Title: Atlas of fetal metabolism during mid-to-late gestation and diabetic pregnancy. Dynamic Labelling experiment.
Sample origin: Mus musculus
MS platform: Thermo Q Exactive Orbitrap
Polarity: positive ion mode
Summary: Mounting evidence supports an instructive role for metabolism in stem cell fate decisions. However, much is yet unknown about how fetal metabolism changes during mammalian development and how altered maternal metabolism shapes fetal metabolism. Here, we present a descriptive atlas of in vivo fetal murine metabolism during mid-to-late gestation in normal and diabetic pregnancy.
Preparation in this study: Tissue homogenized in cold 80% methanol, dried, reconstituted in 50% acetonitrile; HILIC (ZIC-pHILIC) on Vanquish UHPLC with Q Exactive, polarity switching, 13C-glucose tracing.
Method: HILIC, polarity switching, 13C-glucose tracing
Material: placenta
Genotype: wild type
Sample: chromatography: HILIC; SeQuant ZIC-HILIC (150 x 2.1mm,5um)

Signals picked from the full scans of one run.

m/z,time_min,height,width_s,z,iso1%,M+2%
337.181,12.97,1.9e4,16,-,-,-
131.083,12.97,1.8e4,17,-,-,-
184.090,12.97,1.7e4,27,-,-,-
252.048,12.97,1.7e4,43,-,-,-
567.242,12.97,1.6e4,20,-,-,-
152.068,12.97,1.5e4,20,-,-,-
385.027,12.97,1.5e4,33,-,-,-
603.231,12.97,1.4e4,13,-,-,-
585.208,12.97,1.3e4,13,-,-,-
202.646,12.97,1.2e4,20,-,-,-
111.092,12.97,1.2e4,23,-,-,-
212.078,12.97,1.2e4,40,-,-,-
413.162,12.97,1.1e4,13,-,-,-
189.081,12.97,1.1e4,20,-,-,-
144.993,12.97,1.0e4,47,-,-,-
435.144,12.97,9.2e3,17,-,-,-
553.114,12.97,8.2e3,20,-,-,-
419.118,12.97,8.1e3,13,-,-,-
170.091,12.97,8.1e3,17,-,-,-
354.034,12.97,6.3e3,189,-,-,-
469.013,12.97,6.0e3,13,-,-,-
388.252,12.97,5.6e3,44,-,-,-
183.138,12.97,5.0e3,84,-,-,-
557.099,12.97,4.8e3,17,-,-,-
173.109,12.97,4.4e3,17,-,-,-
523.085,12.97,4.2e3,20,-,-,-
147.119,13.02,5.0e4,20,-,-,-
214.646,13.02,3.1e4,20,2,21,-
465.126,13.02,2.1e4,23,-,-,-
130.079,13.02,1.3e4,23,-,-,-
169.086,13.02,1.1e4,27,-,-,-
258.278,13.02,8.7e3,74,-,-,-
147.122,13.02,7.7e3,20,-,-,-
536.163,13.02,7.0e3,36,-,-,-
85.065,13.02,6.2e3,23,-,-,-
828.252,13.02,5.3e3,30,-,-,-
192.073,13.02,4.9e3,17,-,-,-
126.055,13.02,4.2e3,100,-,-,-
212.060,13.02,3.9e3,30,-,-,-
212.118,13.02,3.4e3,43,-,-,-
128.070,13.08,3.9e4,46,-,-,-
247.042,13.08,1.1e4,26,-,-,-
251.054,13.08,1.1e4,57,-,-,-
425.019,13.08,6.9e3,26,-,-,-
99.092,13.08,5.2e3,30,-,-,-
215.102,13.08,4.8e3,74,-,-,-
191.164,13.08,3.2e3,54,-,-,-
240.170,13.08,3.1e3,33,-,-,-
333.016,13.13,8.5e3,40,-,-,-
354.209,13.13,3.3e3,83,-,-,-
337.032,13.19,1.9e4,46,-,-,-
403.003,13.19,9.7e3,43,-,-,-
354.998,13.19,7.0e3,33,-,-,-
204.134,13.19,7.0e3,13,-,-,-
104.107,13.30,6.8e4,10,-,-,-
185.128,13.36,1.8e4,27,-,-,-
369.248,13.36,1.3e4,27,-,-,-
180.903,13.36,5.0e3,137,-,-,-
179.128,13.41,5.9e4,23,2,23,-
357.248,13.41,5.7e4,23,1,16,-
174.123,13.41,1.4e4,17,-,-,-
70.065,13.41,1.3e4,14,-,-,-
218.936,13.41,3.6e3,17,-,-,-
322.909,13.41,3.3e3,17,-,-,-
144.927,13.47,5.8e4,264,-,-,-
260.171,13.47,9.1e3,13,-,-,-
433.329,13.47,7.5e3,378,-,-,-
243.157,13.47,7.3e3,20,-,-,-
404.857,13.47,4.9e3,198,-,-,-
332.184,13.47,3.4e3,23,-,-,-
139.086,13.47,3.3e3,30,-,-,-
445.118,13.47,2.8e3,23,-,-,-
186.911,13.52,2.4e4,137,-,-,-
114.102,13.52,1.5e4,30,-,-,-
250.891,13.52,1.0e4,171,-,-,-
709.788,13.52,8.0e3,43,-,-,-
365.037,13.52,7.3e3,13,-,-,-
180.073,13.52,7.0e3,20,-,-,-
184.919,13.52,5.3e3,117,-,-,-
184.888,13.52,4.5e3,161,-,-,-
206.066,13.52,4.2e3,27,-,-,-
186.221,13.52,4.1e3,43,-,-,-
135.080,13.52,3.9e3,176,-,-,-
141.065,13.52,3.9e3,33,-,-,-
212.164,13.52,3.7e3,37,-,-,-
74.023,13.52,3.6e3,17,-,-,-
115.964,13.52,3.2e3,33,-,-,-
175.126,13.58,8.6e4,26,-,-,-
175.125,13.58,7.3e4,20,-,-,-
175.108,13.58,3.9e4,26,-,-,-
157.108,13.58,3.7e4,23,-,-,-
175.129,13.58,3.0e4,23,-,-,-
179.089,13.58,2.8e4,20,-,-,-
219.108,13.58,2.7e4,20,-,-,-
70.065,13.58,2.0e4,17,-,-,-
175.106,13.58,2.0e4,20,-,-,-
213.074,13.58,1.5e4,17,-,-,-
241.064,13.58,1.3e4,23,-,-,-
259.074,13.58,1.3e4,17,-,-,-
325.045,13.58,1.2e4,20,-,-,-
175.093,13.58,1.1e4,20,-,-,-
175.134,13.58,1.1e4,13,-,-,-
235.056,13.58,1.1e4,20,-,-,-
253.095,13.58,9.0e3,20,-,-,-
215.076,13.58,5.8e3,191,-,-,-
202.885,13.58,5.4e3,39,-,-,-
431.009,13.58,4.7e3,20,-,-,-
173.136,13.58,4.7e3,355,-,-,-
160.901,13.58,4.6e3,67,-,-,-
161.136,13.58,4.4e3,40,-,-,-
97.040,13.58,3.7e3,33,-,-,-
97.076,13.58,3.7e3,50,-,-,-
193.002,13.58,3.6e3,27,-,-,-
113.118,13.58,3.5e3,30,-,-,-
244.932,13.63,1.1e4,297,-,-,-
131.129,13.63,6.2e3,20,-,-,-
212.126,13.63,5.1e3,36,-,-,-
157.122,13.63,4.8e3,37,-,-,-
209.059,13.63,3.9e3,27,-,-,-
212.060,13.63,3.8e3,40,-,-,-
299.257,13.63,3.5e3,83,-,-,-
104.094,13.69,1.1e4,23,-,-,-
153.065,13.69,3.6e3,37,-,-,-
274.909,13.74,3.0e4,187,-,-,-
104.098,13.74,8.6e3,23,-,-,-
326.880,13.74,4.8e3,124,-,-,-
366.871,13.74,4.2e3,188,-,-,-
369.022,13.74,3.9e3,137,-,-,-
240.917,13.74,3.9e3,33,-,-,-
392.286,13.74,3.0e3,63,-,-,-
234.917,13.79,4.5e4,224,-,-,-
104.112,13.79,4.3e4,30,-,-,-
104.113,13.79,2.6e4,26,-,-,-
104.101,13.79,1.9e4,26,-,-,-
104.096,13.79,1.5e4,20,-,-,-
340.881,13.79,1.3e4,127,-,-,-
242.906,13.79,8.8e3,187,-,-,-
290.883,13.79,8.6e3,94,-,-,-
382.875,13.79,6.7e3,197,-,-,-
317.996,13.79,6.4e3,128,-,-,-
104.135,13.79,6.0e3,20,-,-,-
357.988,13.79,5.7e3,90,-,-,-
264.888,13.79,5.7e3,80,-,-,-
300.884,13.79,5.6e3,204,-,-,-
146.925,13.79,4.8e3,214,-,-,-
124.937,13.79,4.7e3,141,-,-,-
356.854,13.79,4.4e3,94,-,-,-
99.044,13.79,4.4e3,30,-,-,-
102.128,13.79,4.0e3,280,-,-,-
124.097,13.79,3.7e3,166,-,-,-
165.091,13.79,3.5e3,221,-,-,-
115.050,13.79,3.4e3,20,-,-,-
126.066,13.79,3.2e3,40,-,-,-
362.021,13.85,7.4e3,94,-,-,-
396.914,13.85,6.5e3,310,-,-,-
710.217,13.85,4.5e3,40,-,-,-
182.084,13.85,4.5e3,26,-,-,-
96.064,13.85,4.3e3,276,-,-,-
104.095,13.91,1.8e4,16,-,-,-
151.625,13.91,1.3e4,23,-,-,-
380.872,13.91,6.5e3,83,-,-,-
83.086,13.91,3.3e3,26,-,-,-
137.065,13.91,2.9e3,20,-,-,-
266.896,13.96,5.4e3,117,-,-,-
104.122,13.96,5.2e3,20,-,-,-
399.143,13.96,4.9e3,329,-,-,-
318.899,13.96,3.8e3,27,-,-,-
252.024,14.02,1.1e4,238,-,-,-
304.898,14.02,1.0e4,214,-,-,-
322.909,14.02,5.1e3,161,-,-,-
388.252,14.02,4.5e3,148,-,-,-
114.119,14.02,4.5e3,185,-,-,-
193.001,14.02,4.3e3,20,-,-,-
138.091,14.02,3.0e3,40,-,-,-
312.898,14.02,2.9e3,27,-,-,-
116.107,14.07,9.2e3,40,-,-,-
202.933,14.13,5.0e3,214,-,-,-
129.957,14.19,5.0e3,198,-,-,-
185.990,14.19,2.3e3,20,-,-,-
168.946,14.24,2.7e4,241,-,-,-
332.867,14.24,4.3e3,61,-,-,-
344.890,14.29,5.4e3,221,-,-,-
164.920,14.29,4.7e3,171,-,-,-
278.902,14.35,6.2e3,267,-,-,-
172.169,14.35,3.3e3,108,-,-,-
240.929,14.35,2.9e3,20,-,-,-
404.173,14.41,1.8e4,40,1,19,-
226.903,14.41,1.3e4,134,-,-,-
296.050,14.41,9.8e3,218,-,-,-
123.594,14.41,9.3e3,20,-,-,-
268.162,14.41,8.1e3,20,-,-,-
247.177,14.41,6.8e3,20,-,-,-
290.170,14.41,5.0e3,20,-,-,-
283.174,14.41,4.8e3,775,-,-,-
140.107,14.41,3.7e3,47,-,-,-
238.179,14.41,3.7e3,224,-,-,-
229.154,14.41,3.5e3,27,-,-,-
199.096,14.41,3.4e3,37,-,-,-
137.071,14.41,3.0e3,165,-,-,-
101.079,14.41,3.0e3,95,-,-,-
212.138,14.41,2.7e3,30,-,-,-
120.023,14.47,6.0e4,123,-,-,-
400.221,14.47,2.1e4,23,-,-,-
189.141,14.47,1.9e4,23,-,-,-
218.936,14.47,4.4e3,270,-,-,-
206.089,14.47,4.4e3,305,-,-,-
130.957,14.47,4.2e3,64,-,-,-
292.875,14.47,4.1e3,47,-,-,-
110.096,14.47,3.7e3,218,-,-,-
152.070,14.47,3.6e3,365,-,-,-
193.158,14.47,3.4e3,108,-,-,-
250.993,14.47,2.7e3,20,-,-,-
144.113,14.52,8.6e4,23,1,7,-
190.131,14.52,4.7e4,23,-,-,-
211.116,14.52,2.6e4,23,-,-,-
172.107,14.52,2.2e4,23,-,-,-
233.097,14.52,1.1e4,20,-,-,-
253.166,14.52,8.1e3,27,-,-,-
126.102,14.52,8.1e3,27,-,-,-
233.123,14.52,7.2e3,20,-,-,-
186.185,14.52,3.6e3,68,-,-,-
246.921,14.52,3.5e3,131,-,-,-
171.100,14.52,3.4e3,34,-,-,-
200.128,14.52,3.1e3,108,-,-,-
155.081,14.52,2.9e3,67,-,-,-
204.922,14.52,2.9e3,44,-,-,-
191.163,14.52,2.8e3,34,-,-,-
251.159,14.58,5.8e4,27,-,-,-
189.127,14.58,2.2e4,20,-,-,-
257.179,14.58,1.9e4,23,-,-,-
122.071,14.58,8.7e3,47,-,-,-
234.133,14.58,6.8e3,54,-,-,-
233.149,14.58,6.4e3,20,-,-,-
189.149,14.58,4.7e3,17,-,-,-
126.054,14.58,4.1e3,51,-,-,-
139.123,14.58,3.9e3,175,-,-,-
240.918,14.58,3.9e3,185,-,-,-
136.086,14.58,3.1e3,27,-,-,-
98.071,14.58,2.8e3,47,-,-,-
317.941,14.58,2.7e3,27,-,-,-
255.230,14.58,2.4e3,13,-,-,-
265.111,14.63,1.0e4,44,-,-,-
266.913,14.63,8.1e3,244,-,-,-
254.169,14.63,5.6e3,20,-,-,-
191.053,14.63,4.2e3,538,-,-,-
709.930,14.63,3.8e3,50,-,-,-
292.034,14.63,3.4e3,47,-,-,-
278.914,14.63,2.8e3,40,-,-,-
118.068,14.69,3.0e3,98,-,-,-
303.902,14.69,2.9e3,54,-,-,-
111.092,14.69,2.8e3,30,-,-,-
197.117,14.69,2.5e3,30,-,-,-
240.170,14.69,2.2e3,20,-,-,-
112.116,14.74,8.7e3,214,-,-,-
145.097,14.74,2.4e3,95,-,-,-
225.184,14.74,2.4e3,30,-,-,-
139.086,14.74,2.3e3,17,-,-,-
140.959,14.80,6.2e3,95,-,-,-
234.088,14.80,3.3e3,27,-,-,-
166.086,14.80,3.1e3,33,-,-,-
93.070,14.80,2.7e3,74,-,-,-
252.162,14.86,2.4e4,44,2,21,-
212.074,14.86,3.6e3,68,-,-,-
209.153,14.86,2.3e3,51,-,-,-
112.108,14.91,7.3e3,64,-,-,-
126.054,14.91,3.1e3,31,-,-,-
143.070,14.91,3.0e3,83,-,-,-
115.087,14.91,2.8e3,61,-,-,-
113.096,14.91,2.6e3,68,-,-,-
191.164,14.91,2.5e3,128,-,-,-
192.122,14.97,4.8e3,40,-,-,-
171.120,14.97,2.6e3,24,-,-,-
212.115,15.02,4.0e3,54,-,-,-
97.076,15.02,2.8e3,74,-,-,-
99.081,15.02,2.6e3,17,-,-,-
136.112,15.02,2.5e3,20,-,-,-
88.022,15.02,2.2e3,17,-,-,-
164.128,15.08,3.8e3,20,-,-,-
249.184,15.08,3.1e3,34,-,-,-
332.184,15.08,3.1e3,38,-,-,-
179.106,15.08,2.6e3,20,-,-,-
98.071,15.08,2.4e3,44,-,-,-
110.105,15.08,2.2e3,24,-,-,-
206.066,15.13,2.9e3,58,-,-,-
300.200,15.13,2.9e3,31,-,-,-
502.803,15.13,2.4e3,48,-,-,-
168.101,15.13,2.1e3,31,-,-,-
130.065,15.13,2.1e3,34,-,-,-
445.118,15.19,3.2e3,171,-,-,-
299.257,15.19,2.9e3,101,-,-,-
262.143,15.25,3.3e3,111,-,-,-
183.138,15.25,3.0e3,102,-,-,-
199.096,15.25,2.7e3,57,-,-,-
212.164,15.31,3.8e3,58,-,-,-
234.088,15.31,3.6e3,24,-,-,-
108.044,15.31,2.5e3,44,-,-,-
134.081,15.31,2.2e3,34,-,-,-
240.170,15.42,2.9e3,77,-,-,-
572.824,15.42,2.4e3,24,-,-,-
240.122,15.42,2.3e3,24,-,-,-
158.620,15.48,4.7e3,21,-,-,-
139.086,15.48,2.8e3,17,-,-,-
131.081,15.48,2.4e3,61,-,-,-
154.122,15.48,2.3e3,31,-,-,-
208.934,15.48,2.1e3,20,-,-,-
159.149,15.48,2.0e3,51,-,-,-
194.138,15.59,1.0e4,27,-,-,-
266.896,15.59,2.8e3,50,-,-,-
151.050,15.59,2.6e3,40,-,-,-
202.885,15.59,2.2e3,23,-,-,-
214.179,15.59,2.2e3,77,-,-,-
112.108,15.65,6.9e3,226,-,-,-
212.114,15.65,4.8e3,87,-,-,-
193.002,15.65,3.4e3,141,-,-,-
112.117,15.65,2.4e3,20,-,-,-
249.184,15.65,2.4e3,70,-,-,-
255.231,15.65,2.4e3,58,-,-,-
313.982,15.70,3.3e3,38,-,-,-
567.977,15.70,2.3e3,41,-,-,-
460.821,15.76,5.8e3,431,-,-,-
544.803,15.76,2.7e3,107,-,-,-
312.943,15.82,3.2e3,36,-,-,-
140.107,15.82,2.9e3,73,-,-,-
223.168,15.82,2.5e3,50,-,-,-
538.837,15.82,2.5e3,27,-,-,-
432.279,15.82,2.2e3,34,-,-,-
253.179,15.87,2.7e3,30,-,-,-
161.136,15.87,2.6e3,74,-,-,-
113.090,15.87,2.3e3,63,-,-,-
188.091,15.87,2.1e3,37,-,-,-
177.102,15.93,1.6e4,67,-,-,-
203.052,15.93,3.3e3,81,-,-,-
234.088,16.04,3.8e3,30,-,-,-
414.875,16.04,2.6e3,53,-,-,-
126.053,16.04,2.6e3,33,-,-,-
382.844,16.04,2.6e3,20,-,-,-
110.105,16.09,2.3e3,77,-,-,-
213.110,16.09,2.1e3,43,-,-,-
476.850,16.15,3.9e3,276,-,-,-
197.117,16.15,3.3e3,23,-,-,-
206.066,16.15,3.1e3,43,-,-,-
354.908,16.15,3.0e3,30,-,-,-
418.891,16.15,2.6e3,83,-,-,-
251.200,16.15,2.3e3,36,-,-,-
83.086,16.20,3.1e3,276,-,-,-
101.079,16.20,3.1e3,103,-,-,-
151.086,16.20,2.9e3,134,-,-,-
149.096,16.20,2.2e3,33,-,-,-
212.060,16.26,4.2e3,37,-,-,-
177.127,16.26,3.0e3,90,-,-,-
126.066,16.26,2.9e3,80,-,-,-
234.064,16.26,2.8e3,24,-,-,-
432.886,16.26,2.0e3,30,-,-,-
322.878,16.31,3.3e3,100,-,-,-
155.081,16.31,2.9e3,93,-,-,-
182.117,16.37,2.5e3,47,-,-,-
119.039,16.43,4.6e4,121,-,-,-
195.138,16.43,3.5e3,214,-,-,-
356.890,16.43,3.4e3,43,-,-,-
120.055,16.43,3.0e3,198,-,-,-
466.827,16.43,2.9e3,70,-,-,-
193.158,16.43,2.8e3,90,-,-,-
438.882,16.43,2.7e3,53,-,-,-
482.845,16.43,2.2e3,27,-,-,-
126.054,16.48,4.1e3,73,-,-,-
317.996,16.48,3.6e3,76,-,-,-
145.097,16.53,2.6e3,40,-,-,-
502.802,16.53,2.6e3,47,-,-,-
458.839,16.53,2.3e3,27,-,-,-
113.096,16.59,2.8e3,67,-,-,-
279.100,16.59,2.5e3,37,-,-,-
119.039,16.65,5.1e4,14,-,-,-
234.088,16.65,3.4e3,20,-,-,-
144.605,16.65,2.9e3,23,-,-,-
166.086,16.65,2.8e3,80,-,-,-
93.070,16.65,2.7e3,103,-,-,-
168.101,16.65,2.5e3,67,-,-,-
159.157,16.65,2.4e3,30,-,-,-
542.813,16.70,3.3e3,283,-,-,-
203.052,16.70,3.0e3,158,-,-,-
379.899,16.70,2.7e3,17,-,-,-
151.050,16.70,2.7e3,50,-,-,-
98.071,16.70,2.6e3,106,-,-,-
99.081,16.70,2.6e3,60,-,-,-
81.045,16.70,2.4e3,33,-,-,-
264.158,16.76,2.8e3,83,-,-,-
316.187,16.81,4.6e3,349,-,-,-
174.112,16.81,2.6e3,23,-,-,-
171.120,16.81,2.4e3,33,-,-,-
476.836,16.81,2.3e3,33,-,-,-
123.055,16.87,3.4e4,70,-,-,-
255.097,16.87,1.0e4,50,-,-,-
139.086,16.87,2.8e3,73,-,-,-
186.185,16.87,2.5e3,57,-,-,-
212.073,16.92,4.2e3,90,-,-,-
172.169,16.92,3.0e3,50,-,-,-
212.084,17.04,3.3e4,191,-,-,-
126.055,17.04,2.6e3,56,-,-,-
279.100,17.04,2.5e3,20,-,-,-
140.107,17.04,2.1e3,13,-,-,-
